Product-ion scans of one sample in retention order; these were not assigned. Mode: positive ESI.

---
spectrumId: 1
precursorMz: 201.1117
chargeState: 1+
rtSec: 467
mz_values: [111.0831, 129.0547, 147.0922, 155.0147, 169.0551, 183.0865]
intensity_values: [324, 1000, 72, 74, 50, 989]

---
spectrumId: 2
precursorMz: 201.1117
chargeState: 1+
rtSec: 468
mz_values: [101.1035, 111.0731, 129.0208, 147.0406, 155.0482, 169.0323, 183.0790]
intensity_values: [48, 288, 981, 76, 60, 60, 1000]

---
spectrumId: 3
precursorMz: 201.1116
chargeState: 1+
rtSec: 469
mz_values: [101.1084, 111.0925, 129.0824, 147.0540, 155.0580, 169.0331, 183.0808]
intensity_values: [45, 276, 940, 68, 66, 51, 1000]

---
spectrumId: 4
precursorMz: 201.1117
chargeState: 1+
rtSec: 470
mz_values: [101.1231, 111.1281, 129.0914, 147.1229, 155.1378, 169.0917, 183.1274]
intensity_values: [44, 298, 972, 66, 63, 47, 1000]

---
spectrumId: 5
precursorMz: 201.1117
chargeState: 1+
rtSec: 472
mz_values: [111.0803, 129.0541, 147.1639, 155.0679, 169.0755, 183.0873]
intensity_values: [286, 975, 65, 47, 52, 1000]

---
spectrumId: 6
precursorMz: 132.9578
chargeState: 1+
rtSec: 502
mz_values: [86.0962, 87.0827, 88.0426, 88.9828, 90.0142, 97.0524, 101.0470, 105.0808, 115.0563]
intensity_values: [152, 226, 90, 1000, 46, 43, 581, 145, 93]

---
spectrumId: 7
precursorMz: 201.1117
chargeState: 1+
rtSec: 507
mz_values: [111.0881, 129.0462, 147.0978, 155.0029, 169.0077, 170.9925, 183.0474]
intensity_values: [278, 951, 65, 234, 67, 71, 1000]

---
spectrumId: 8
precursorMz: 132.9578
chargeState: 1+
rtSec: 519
mz_values: [86.1158, 87.0943, 88.0505, 88.9800, 101.0604, 105.0788, 115.1314]
intensity_values: [160, 206, 100, 1000, 750, 169, 70]

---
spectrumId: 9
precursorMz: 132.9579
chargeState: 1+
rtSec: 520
mz_values: [87.0605, 88.0631, 88.9815, 101.0363]
intensity_values: [197, 111, 1000, 720]

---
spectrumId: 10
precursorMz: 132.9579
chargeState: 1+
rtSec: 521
mz_values: [87.0947, 89.0153, 101.0776, 105.1191, 115.0441]
intensity_values: [196, 1000, 653, 190, 56]

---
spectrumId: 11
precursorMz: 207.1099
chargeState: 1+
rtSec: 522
mz_values: [93.1308, 135.1252, 137.1464, 143.0553, 147.1020, 149.0450, 151.1268, 161.1036, 162.1474, 163.0750, 164.1132, 165.0995, 171.0213, 175.0542, 177.0742, 179.0973, 189.1172, 190.1363]
intensity_values: [41, 74, 80, 60, 121, 115, 122, 331, 100, 400, 71, 119, 48, 419, 69, 223, 1000, 113]

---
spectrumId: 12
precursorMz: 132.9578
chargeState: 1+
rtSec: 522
mz_values: [86.0786, 87.0399, 88.0314, 88.9740, 90.0130, 101.0829, 105.0757, 115.1015]
intensity_values: [168, 213, 100, 1000, 40, 686, 186, 76]

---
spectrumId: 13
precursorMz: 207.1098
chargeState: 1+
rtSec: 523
mz_values: [135.0605, 147.1879, 149.0573, 151.1714, 161.1648, 162.1185, 163.0388, 164.0559, 165.1975, 175.0235, 176.9237, 179.0873, 189.0511, 190.1123]
intensity_values: [55, 138, 129, 51, 228, 59, 195, 59, 65, 321, 56, 129, 780, 1000]

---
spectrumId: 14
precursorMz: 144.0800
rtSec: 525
mz_values: [85.0549, 99.1380, 100.9945, 102.0543, 112.1111, 115.0148, 116.0704, 117.0436, 126.0194, 126.9918, 128.1232, 129.1197]
intensity_values: [60, 411, 136, 84, 717, 67, 171, 324, 291, 1000, 41, 63]

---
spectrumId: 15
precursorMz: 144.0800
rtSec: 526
mz_values: [88.0751, 98.0693, 99.0950, 102.1186, 112.1444, 116.1226, 117.1168, 126.1481, 127.1293]
intensity_values: [42, 415, 257, 182, 580, 155, 540, 127, 1000]

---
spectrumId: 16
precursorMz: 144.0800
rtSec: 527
mz_values: [84.1051, 101.0685, 117.1409, 126.1432, 127.0999]
intensity_values: [88, 116, 419, 174, 1000]

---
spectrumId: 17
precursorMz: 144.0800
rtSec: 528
mz_values: [112.1234, 116.0585, 117.1442, 126.1255, 127.1033]
intensity_values: [188, 229, 423, 109, 1000]

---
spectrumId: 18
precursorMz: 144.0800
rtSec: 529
mz_values: [84.1185, 99.1127, 112.1279, 116.1511, 127.0686]
intensity_values: [157, 329, 266, 130, 1000]

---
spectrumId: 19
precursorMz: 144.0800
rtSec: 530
mz_values: [88.0569, 99.1080, 101.0362, 112.0867, 126.0678, 127.0126]
intensity_values: [70, 262, 45, 271, 163, 1000]

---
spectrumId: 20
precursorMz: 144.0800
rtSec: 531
mz_values: [71.0958, 88.0155, 98.1196, 99.0896, 102.0928, 112.0921, 114.8582, 116.0923, 126.0392, 127.0872]
intensity_values: [49, 53, 218, 637, 81, 464, 55, 100, 88, 1000]

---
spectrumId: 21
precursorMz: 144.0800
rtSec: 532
mz_values: [84.0439, 85.0280, 98.1377, 101.0144, 112.0699, 114.9154, 116.1097, 117.0768, 126.1265, 127.0330, 128.0873]
intensity_values: [161, 69, 179, 42, 394, 44, 98, 363, 138, 1000, 75]

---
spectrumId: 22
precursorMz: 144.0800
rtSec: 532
mz_values: [101.1317, 111.0816, 112.1235, 117.0895, 127.0518]
intensity_values: [66, 42, 328, 180, 1000]

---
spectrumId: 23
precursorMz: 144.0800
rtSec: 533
mz_values: [88.0912, 99.1167, 101.0245, 102.0354, 112.1309, 113.1094, 117.1138, 126.1018, 127.1492]
intensity_values: [78, 336, 58, 44, 562, 41, 184, 201, 1000]

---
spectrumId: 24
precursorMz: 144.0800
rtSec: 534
mz_values: [88.0879, 99.1284, 100.9688, 111.0407, 116.0312, 117.1134, 126.0835, 127.0646]
intensity_values: [47, 260, 129, 45, 187, 146, 53, 1000]

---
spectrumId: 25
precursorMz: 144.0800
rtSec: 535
mz_values: [84.0810, 85.0920, 102.1112, 112.0971, 115.1044, 117.1097, 127.0839]
intensity_values: [125, 45, 43, 349, 53, 136, 1000]

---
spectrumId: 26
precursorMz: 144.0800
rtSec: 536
mz_values: [98.0816, 99.0636, 101.0603, 102.1109, 117.1559, 126.0803, 127.0995]
intensity_values: [239, 281, 51, 44, 109, 79, 1000]

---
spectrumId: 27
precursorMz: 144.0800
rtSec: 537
mz_values: [98.1183, 99.0507, 101.0440, 112.1384, 116.0566, 117.1443, 126.0923, 127.0799]
intensity_values: [245, 225, 75, 309, 95, 126, 83, 1000]

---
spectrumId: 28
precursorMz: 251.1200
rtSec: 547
mz_values: [190.9771, 204.9450, 207.0814, 219.0240, 222.9904, 233.0633]
intensity_values: [54, 74, 67, 228, 1000, 105]

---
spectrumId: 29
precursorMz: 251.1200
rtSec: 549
mz_values: [191.0743, 204.9539, 207.0488, 218.9531, 222.9597, 233.0904]
intensity_values: [64, 79, 51, 248, 1000, 143]

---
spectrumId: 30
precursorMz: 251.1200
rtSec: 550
mz_values: [190.9556, 204.9758, 207.0332, 218.9914, 222.9950, 233.0874]
intensity_values: [48, 79, 47, 191, 1000, 128]

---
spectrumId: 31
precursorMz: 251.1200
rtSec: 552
mz_values: [190.9575, 204.9839, 207.0229, 209.0987, 218.9820, 222.9967, 233.0573]
intensity_values: [53, 80, 45, 51, 215, 1000, 111]

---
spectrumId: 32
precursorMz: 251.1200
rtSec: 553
mz_values: [190.9657, 205.0722, 207.0688, 218.9802, 222.9880, 233.0765]
intensity_values: [47, 86, 58, 198, 1000, 102]

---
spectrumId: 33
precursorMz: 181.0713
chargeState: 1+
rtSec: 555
mz_values: [123.1017, 124.0667, 125.1557, 135.0421, 137.0894, 139.1098, 149.0261, 151.0788, 163.0645]
intensity_values: [68, 1000, 54, 148, 70, 44, 467, 89, 531]

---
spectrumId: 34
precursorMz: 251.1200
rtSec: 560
mz_values: [191.0984, 205.0028, 207.0506, 209.0153, 219.0146, 223.0106, 233.1143]
intensity_values: [53, 114, 54, 45, 190, 1000, 99]

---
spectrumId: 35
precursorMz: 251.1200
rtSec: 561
mz_values: [191.0126, 204.9841, 206.9959, 219.0234, 223.0085, 233.0763]
intensity_values: [48, 118, 63, 203, 1000, 97]

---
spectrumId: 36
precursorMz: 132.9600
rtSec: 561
mz_values: [87.1001, 88.9947, 101.0298, 105.1062]
intensity_values: [128, 1000, 420, 138]

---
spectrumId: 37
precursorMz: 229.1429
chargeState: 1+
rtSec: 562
mz_values: [111.1381, 129.1036, 147.0944, 197.1096, 201.0430, 211.1517]
intensity_values: [56, 387, 432, 88, 43, 1000]

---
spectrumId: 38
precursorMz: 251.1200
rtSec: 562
mz_values: [191.0284, 205.0113, 207.0392, 219.0070, 223.0306, 233.1149]
intensity_values: [44, 107, 81, 182, 1000, 84]

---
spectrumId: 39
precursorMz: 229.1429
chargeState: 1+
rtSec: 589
mz_values: [83.1033, 111.0813, 129.1006, 141.1078, 147.0437, 193.1262, 197.0298, 211.1441]
intensity_values: [56, 63, 402, 46, 469, 117, 83, 1000]

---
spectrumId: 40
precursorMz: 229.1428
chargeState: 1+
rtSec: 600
mz_values: [83.0774, 111.0565, 129.1012, 141.0882, 147.0715, 193.1017, 197.0180, 201.1092, 211.1285]
intensity_values: [46, 68, 386, 45, 480, 126, 79, 45, 1000]

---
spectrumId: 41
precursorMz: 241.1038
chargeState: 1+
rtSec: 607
mz_values: [179.1561, 180.2291, 181.0948, 185.1564, 194.0512, 195.0464, 196.9894, 199.1826, 205.2046, 208.1502, 209.0906, 211.1207, 212.1792, 213.0925, 222.1995, 223.1419, 225.1789, 226.2212]
intensity_values: [96, 120, 306, 118, 100, 225, 179, 87, 110, 100, 1000, 132, 115, 407, 193, 838, 97, 112]

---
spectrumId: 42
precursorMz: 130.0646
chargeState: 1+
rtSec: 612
mz_values: [74.0912, 84.0520, 85.0528, 86.0188, 87.0235, 98.0771, 99.0945, 101.0518, 102.1232, 103.0668, 112.1164]
intensity_values: [313, 1000, 74, 93, 273, 108, 85, 47, 351, 402, 177]

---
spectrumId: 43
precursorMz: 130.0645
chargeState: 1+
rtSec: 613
mz_values: [58.0727, 74.0699, 84.0706, 86.0808, 87.0729, 88.1158, 99.1296, 102.1365, 113.0804]
intensity_values: [43, 364, 1000, 108, 265, 209, 83, 299, 116]

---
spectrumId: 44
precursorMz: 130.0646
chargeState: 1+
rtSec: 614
mz_values: [84.0723, 85.0810, 86.0920, 87.0050, 98.1076, 99.0398, 103.0799, 112.1436]
intensity_values: [1000, 98, 104, 242, 85, 88, 329, 190]

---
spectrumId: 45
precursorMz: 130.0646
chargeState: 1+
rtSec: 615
mz_values: [84.0630, 85.0696, 86.0969, 86.9983, 88.1077, 98.0463, 99.0638, 102.0493, 103.0709, 112.0832, 113.1356]
intensity_values: [1000, 88, 84, 220, 129, 70, 92, 331, 352, 135, 126]

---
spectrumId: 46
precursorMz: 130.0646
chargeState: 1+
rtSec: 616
mz_values: [70.0634, 84.0589, 85.0319, 87.0293, 102.1202, 103.0951, 112.0486]
intensity_values: [67, 1000, 97, 275, 295, 324, 249]

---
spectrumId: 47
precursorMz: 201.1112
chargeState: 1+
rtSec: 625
mz_values: [111.0726, 129.0496, 146.9764, 159.0705, 169.1317, 173.0957, 183.0679]
intensity_values: [270, 863, 58, 43, 75, 61, 1000]

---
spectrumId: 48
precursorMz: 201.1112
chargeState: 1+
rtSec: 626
mz_values: [101.1213, 111.0719, 129.0434, 145.1161, 146.9910, 169.1284, 173.0552, 183.0652]
intensity_values: [50, 275, 904, 47, 65, 76, 98, 1000]

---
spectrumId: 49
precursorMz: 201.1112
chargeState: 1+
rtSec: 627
mz_values: [111.0785, 129.0257, 147.0022, 159.0473, 169.0916, 173.0645, 183.0833]
intensity_values: [267, 785, 55, 54, 92, 78, 1000]

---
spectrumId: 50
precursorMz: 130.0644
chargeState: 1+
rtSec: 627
mz_values: [84.0762, 85.0508, 86.0966, 86.9889, 112.1326]
intensity_values: [1000, 83, 161, 241, 141]

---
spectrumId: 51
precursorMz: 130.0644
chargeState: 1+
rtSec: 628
mz_values: [74.0995, 84.0809, 85.0747, 86.0937, 86.9569, 102.1364, 113.0748]
intensity_values: [93, 1000, 62, 103, 149, 270, 175]

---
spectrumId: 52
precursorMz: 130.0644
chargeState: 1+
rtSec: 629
mz_values: [55.9324, 74.1093, 84.0566, 85.0866, 87.0155, 88.1053, 102.1320, 103.0615, 112.0989]
intensity_values: [48, 109, 1000, 66, 224, 94, 492, 111, 132]

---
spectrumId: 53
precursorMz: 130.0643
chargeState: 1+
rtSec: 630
mz_values: [74.1002, 84.0717, 86.0538, 87.0412, 88.0988, 99.1221, 112.1506]
intensity_values: [83, 1000, 125, 266, 172, 88, 196]

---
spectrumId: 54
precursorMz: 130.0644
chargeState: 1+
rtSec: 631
mz_values: [56.0852, 58.0470, 74.1026, 85.0731, 86.0415, 87.0846, 88.1176, 98.9978, 100.1007, 102.1189, 112.1489, 116.0899]
intensity_values: [85, 128, 363, 430, 506, 389, 387, 122, 45, 1000, 368, 59]

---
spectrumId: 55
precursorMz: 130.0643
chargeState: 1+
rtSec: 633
mz_values: [84.0478, 85.1217, 86.0211, 86.9750, 88.1013, 98.1354, 99.0613, 102.0674]
intensity_values: [1000, 98, 88, 268, 179, 128, 63, 229]

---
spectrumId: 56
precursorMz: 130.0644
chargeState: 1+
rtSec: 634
mz_values: [84.1001, 85.0627, 86.0842, 87.0890, 88.0898, 99.1275, 103.0932, 112.1451, 113.1130]
intensity_values: [1000, 73, 64, 258, 187, 75, 87, 148, 218]

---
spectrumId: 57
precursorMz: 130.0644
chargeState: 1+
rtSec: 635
mz_values: [86.1105, 87.1160, 98.0070, 100.1319, 101.0868, 111.0850, 112.1379, 115.0285, 116.0697]
intensity_values: [437, 1000, 393, 46, 83, 41, 505, 47, 40]

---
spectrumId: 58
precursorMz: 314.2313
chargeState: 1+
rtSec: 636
mz_values: [135.1190, 153.1353, 255.2093]
intensity_values: [121, 212, 1000]

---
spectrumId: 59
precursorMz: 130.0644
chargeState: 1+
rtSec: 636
mz_values: [74.0572, 84.0801, 85.1206, 86.0881, 87.0725, 98.1261, 99.1216, 101.0788, 112.1017, 113.1004]
intensity_values: [109, 1000, 124, 90, 255, 79, 99, 40, 228, 191]

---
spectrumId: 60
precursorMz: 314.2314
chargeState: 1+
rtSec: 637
mz_values: [135.1026, 153.1285, 255.1875]
intensity_values: [144, 213, 1000]

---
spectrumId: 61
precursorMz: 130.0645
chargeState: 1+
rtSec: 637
mz_values: [84.1137, 85.0860, 86.1178, 87.0908, 99.0863, 113.1243]
intensity_values: [1000, 99, 146, 251, 47, 153]

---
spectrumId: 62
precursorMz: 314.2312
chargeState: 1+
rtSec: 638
mz_values: [135.1557, 153.1652, 255.2166]
intensity_values: [121, 186, 1000]

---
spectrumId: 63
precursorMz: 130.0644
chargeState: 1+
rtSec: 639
mz_values: [70.0788, 74.0873, 84.1106, 85.1009, 86.0586, 87.0221, 88.0917, 99.1279, 112.0743, 113.0693]
intensity_values: [62, 95, 1000, 104, 159, 319, 230, 80, 177, 104]

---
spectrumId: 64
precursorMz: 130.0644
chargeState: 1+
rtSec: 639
mz_values: [84.0802, 86.0839, 87.0061, 102.0937, 113.1098]
intensity_values: [1000, 63, 297, 370, 82]

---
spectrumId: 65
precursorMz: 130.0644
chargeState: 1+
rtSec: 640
mz_values: [84.0431, 85.1223, 86.0495, 87.0045, 88.1195, 98.0682, 102.1154, 103.1259, 113.0789]
intensity_values: [1000, 113, 73, 341, 93, 120, 325, 52, 107]

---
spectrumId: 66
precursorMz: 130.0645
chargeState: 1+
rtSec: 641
mz_values: [84.0809, 85.1061, 86.1194, 87.0022, 98.1371, 99.0947]
intensity_values: [1000, 72, 123, 301, 71, 76]

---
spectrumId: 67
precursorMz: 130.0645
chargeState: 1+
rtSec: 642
mz_values: [84.1124, 85.0441, 86.0394, 87.0050, 98.0911, 99.1246, 102.1084, 103.1147]
intensity_values: [1000, 46, 150, 332, 167, 89, 400, 66]

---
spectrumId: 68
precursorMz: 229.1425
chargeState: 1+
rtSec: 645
mz_values: [111.1088, 129.1009, 147.0500, 193.1660, 197.0612, 199.1533, 201.1702, 211.1583]
intensity_values: [60, 337, 421, 72, 113, 40, 43, 1000]

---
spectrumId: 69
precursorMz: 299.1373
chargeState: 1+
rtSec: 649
mz_values: [198.1485, 211.1584, 212.1773, 225.1988, 226.1922, 227.2005, 238.1932, 239.1978, 240.2101, 254.2382, 255.2407, 256.2296, 257.2310, 271.2676, 272.2704, 281.2701, 282.2399, 284.2003]
intensity_values: [55, 52, 77, 64, 125, 56, 68, 182, 213, 160, 184, 77, 169, 1000, 82, 107, 158, 283]

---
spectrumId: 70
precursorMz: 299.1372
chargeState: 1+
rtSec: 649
mz_values: [198.0545, 212.1284, 225.1265, 226.1457, 227.1680, 238.1098, 239.1453, 240.1682, 253.1870, 254.1740, 255.1974, 256.2127, 257.1753, 271.2134, 272.1903, 281.1961, 282.1549, 284.1815]
intensity_values: [55, 70, 61, 111, 57, 57, 171, 230, 54, 133, 168, 80, 166, 1000, 113, 107, 143, 269]

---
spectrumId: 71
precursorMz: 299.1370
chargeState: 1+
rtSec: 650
mz_values: [198.1295, 211.1236, 212.1436, 225.1441, 226.1930, 227.1627, 238.1901, 239.1573, 240.1749, 254.2027, 255.1971, 256.2426, 257.2109, 271.2236, 272.1998, 281.2511, 282.1870, 284.2012]
intensity_values: [71, 53, 76, 63, 140, 53, 71, 193, 215, 168, 173, 78, 184, 1000, 131, 109, 138, 272]

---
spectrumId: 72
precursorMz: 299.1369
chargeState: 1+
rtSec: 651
mz_values: [198.0940, 212.1364, 225.1213, 226.1407, 227.1798, 238.1762, 239.1547, 240.1786, 253.2257, 254.2032, 255.2299, 256.2032, 257.1840, 271.2141, 272.2091, 281.2206, 282.2052, 284.1839]
intensity_values: [58, 80, 68, 128, 61, 69, 193, 246, 66, 161, 189, 84, 179, 1000, 132, 116, 167, 293]

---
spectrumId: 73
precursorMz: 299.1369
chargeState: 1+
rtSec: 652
mz_values: [198.1398, 212.1848, 225.1713, 226.1691, 227.1978, 238.1994, 239.1985, 240.1895, 253.2267, 254.1882, 255.2302, 256.2112, 257.1951, 271.2302, 272.2297, 281.2551, 282.2119, 284.1855]
intensity_values: [58, 75, 66, 112, 54, 68, 189, 233, 60, 163, 168, 85, 171, 1000, 124, 98, 155, 281]

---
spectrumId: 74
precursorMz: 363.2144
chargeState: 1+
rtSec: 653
mz_values: [121.1420, 223.2280, 225.2408, 241.2461, 249.2566, 251.2635, 267.2926, 269.3009, 279.3116, 281.2941, 285.2871, 291.2952, 297.3083, 299.3473, 309.3148, 315.3507, 327.3229, 345.3309]
intensity_values: [127, 64, 60, 83, 92, 84, 296, 170, 81, 170, 66, 158, 237, 69, 638, 79, 1000, 542]

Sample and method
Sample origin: Homo sapiens
MS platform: LTQ Orbitrap Velos (Thermo Scientific)
Preparation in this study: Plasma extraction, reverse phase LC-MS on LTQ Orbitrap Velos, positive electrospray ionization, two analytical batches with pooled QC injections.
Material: maternal plasma
Data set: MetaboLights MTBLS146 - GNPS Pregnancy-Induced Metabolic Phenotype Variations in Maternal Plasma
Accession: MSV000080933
